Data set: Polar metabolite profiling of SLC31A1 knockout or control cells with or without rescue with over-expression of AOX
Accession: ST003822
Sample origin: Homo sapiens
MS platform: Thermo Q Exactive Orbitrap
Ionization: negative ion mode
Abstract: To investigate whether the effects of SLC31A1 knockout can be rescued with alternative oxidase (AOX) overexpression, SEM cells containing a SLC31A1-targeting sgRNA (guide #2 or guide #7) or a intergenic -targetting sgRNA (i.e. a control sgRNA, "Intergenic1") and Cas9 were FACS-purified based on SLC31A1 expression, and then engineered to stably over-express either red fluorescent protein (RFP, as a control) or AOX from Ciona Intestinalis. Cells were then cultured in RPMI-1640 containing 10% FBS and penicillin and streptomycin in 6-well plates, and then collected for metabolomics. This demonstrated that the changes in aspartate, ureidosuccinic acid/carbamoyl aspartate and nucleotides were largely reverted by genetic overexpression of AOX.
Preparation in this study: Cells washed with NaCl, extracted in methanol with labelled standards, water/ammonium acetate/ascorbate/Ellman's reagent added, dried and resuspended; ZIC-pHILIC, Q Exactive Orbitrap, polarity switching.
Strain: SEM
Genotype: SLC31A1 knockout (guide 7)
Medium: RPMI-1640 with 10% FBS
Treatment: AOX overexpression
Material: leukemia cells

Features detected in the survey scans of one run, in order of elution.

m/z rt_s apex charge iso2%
124.994 578 9.0e4 - -
127.999 580 5.6e5 - -
257.982 580 5.3e5 - -
291.084 580 3.1e5 1 -
129.014 580 1.9e5 - -
147.023 580 1.9e5 - -
380.052 580 1.5e5 - -
100.988 580 1.5e5 - -
259.985 580 1.4e5 - -
135.986 580 1.1e5 - -
353.054 580 1.0e5 - -
185.987 580 9.6e4 - -
230.068 580 7.1e4 - -
300.050 580 7.0e4 - -
154.088 580 6.9e4 - -
71.014 581 1.2e6 - -
193.036 581 1.1e6 - -
395.084 581 3.3e5 - -
495.080 581 2.8e5 1 -
148.994 581 2.4e5 - -
274.057 581 2.4e5 - -
353.073 581 2.2e5 - -
125.002 581 1.6e5 - -
197.995 581 1.4e5 - -
150.002 581 1.4e5 - -
567.119 581 1.3e5 - -
281.052 581 1.2e5 - -
155.035 581 1.0e5 - -
432.083 581 8.5e4 - -
487.095 583 2.1e5 - -
546.100 583 6.8e4 - -
584.125 583 4.1e5 - -
221.031 583 2.4e5 - -
337.078 583 1.7e5 - -
413.058 583 1.4e5 - -
211.002 583 1.3e5 - -
382.049 583 1.2e5 - -
146.025 583 1.2e5 - -
157.087 583 1.1e5 - -
285.026 583 1.0e5 - -
675.075 583 9.7e4 1 -
513.091 583 8.9e4 - -
230.986 583 8.6e4 - -
467.085 584 9.5e4 - -
219.051 584 6.2e5 - -
190.949 584 1.7e5 - -
146.982 584 1.7e5 - -
128.980 584 1.7e5 - -
529.086 584 1.6e5 - -
84.009 584 1.3e5 - -
585.129 584 1.2e5 1 -
229.012 584 1.2e5 - -
365.038 584 1.1e5 - -
229.977 584 1.1e5 - -
168.984 584 9.4e4 - -
257.031 584 9.2e4 - -
394.071 584 9.1e4 - -
429.089 584 9.0e4 - -
227.961 584 7.2e4 - -
251.018 584 6.9e4 - -
602.136 586 2.0e5 1 -
275.041 586 1.4e6 - -
363.034 586 1.3e6 1 -
381.046 586 1.1e6 - -
191.010 586 4.8e5 - -
359.063 586 4.6e5 - -
217.016 586 2.9e5 - -
523.074 586 2.1e5 - -
126.020 586 1.7e5 - -
147.077 586 1.6e5 - -
197.996 586 1.5e5 - -
123.009 586 1.5e5 - -
174.017 586 1.3e5 - -
164.028 586 1.2e5 - -
329.052 586 1.1e5 - -
504.009 586 1.1e5 - -
411.079 586 1.0e5 - -
154.994 586 8.9e4 - -
233.031 586 8.9e4 - -
421.100 586 8.1e4 - -
427.112 586 7.9e4 - -
268.076 586 7.2e4 - -
377.054 586 7.0e4 - -
73.030 587 5.4e5 - -
147.024 587 4.8e5 - -
423.040 587 4.5e5 - -
131.024 587 4.5e5 - -
147.036 587 4.1e5 - -
133.014 587 4.1e5 - -
100.012 587 3.8e5 - -
174.013 587 1.7e5 - -
189.041 587 1.6e5 - -
520.991 587 1.4e5 - -
143.072 587 1.1e5 - -
423.116 587 9.5e4 - -
263.018 587 7.6e4 - -
422.077 587 7.1e4 - -
583.118 587 7.1e4 - -
405.030 589 1.9e5 - -
245.972 589 1.4e6 - -
390.037 589 1.4e6 - -
218.031 589 1.3e6 - -
119.035 589 1.1e6 - -
425.004 589 6.4e5 - -
443.014 589 5.8e5 - -
161.009 589 4.5e5 - -
228.052 589 4.0e5 - -
617.034 589 2.0e5 1 -
177.004 589 1.7e5 - -
635.045 589 1.5e5 - -
290.968 589 1.5e5 - -
502.981 589 1.4e5 - -
599.020 589 1.4e5 1 -
331.031 589 1.4e5 - -
86.025 589 1.3e5 - -
362.042 589 1.3e5 - -
361.040 589 1.3e5 - -
601.072 589 1.3e5 - -
355.053 589 1.2e5 - -
247.967 589 1.1e5 - -
467.106 589 1.0e5 - -
598.039 589 9.2e4 - -
653.054 589 8.3e4 - -
457.026 589 8.3e4 - -
436.055 589 8.0e4 - -
653.104 589 8.0e4 - -
319.068 589 7.6e4 - -
446.075 589 7.5e4 - -
483.079 589 7.5e4 - -
459.077 589 7.4e4 - -
279.036 589 7.2e4 - -
421.043 589 7.0e4 - -
465.068 589 6.8e4 - -
371.047 589 6.7e4 - -
365.055 590 2.7e5 - -
343.030 590 1.7e5 - -
281.028 590 1.3e5 - -
130.999 590 7.0e5 - -
447.992 590 2.2e5 - -
140.983 590 1.6e5 - -
89.013 590 1.6e5 - -
461.025 590 1.2e5 1 -
439.014 590 9.7e4 - -
345.084 590 8.9e4 - -
404.066 590 7.6e4 - -
466.003 590 7.2e4 - -
88.012 592 6.7e5 - -
346.057 592 6.1e5 - -
191.011 592 4.1e5 - -
441.050 592 4.0e5 - -
853.060 592 2.1e5 - -
533.066 592 1.9e5 1 -
190.950 592 1.9e5 - -
118.023 592 1.7e5 - -
172.026 592 1.5e5 - -
640.032 592 1.5e5 1 -
246.975 592 1.0e5 - -
481.039 592 9.7e4 - -
505.104 592 9.1e4 - -
284.042 592 8.8e4 - -
102.056 592 8.1e4 - -
487.022 592 7.7e4 - -
321.065 592 7.5e4 - -
240.052 592 7.4e4 - -
351.057 592 7.4e4 - -
299.040 592 7.3e4 - -
448.995 592 7.0e4 - -
323.029 593 1.0e6 1 -
428.028 593 2.7e5 - -
515.056 593 1.8e5 1 -
658.040 593 1.1e5 - -
444.017 593 1.0e5 1 -
112.012 593 8.0e5 - -
134.047 593 3.5e5 - -
129.024 593 2.9e5 - -
208.047 593 2.5e5 - -
146.983 593 2.0e5 - -
201.982 593 1.7e5 - -
387.058 593 1.2e5 - -
608.080 593 1.2e5 - -
118.030 593 1.1e5 - -
578.961 593 1.1e5 - -
381.543 593 1.0e5 - -
148.036 593 9.6e4 - -
442.054 593 8.2e4 - -
382.081 593 7.7e4 - -
430.063 593 6.9e4 - -
294.050 594 8.2e4 - -
147.025 595 4.0e5 - -
302.534 595 3.5e5 - -
177.041 595 2.8e5 - -
294.994 595 1.2e5 - -
87.012 595 1.2e5 - -
147.019 595 1.0e5 - -
125.995 595 1.0e5 - -
131.026 595 8.9e4 - -
144.030 595 8.0e4 - -
152.981 596 4.8e5 - -
257.982 596 3.0e5 - -
479.085 596 2.3e5 - -
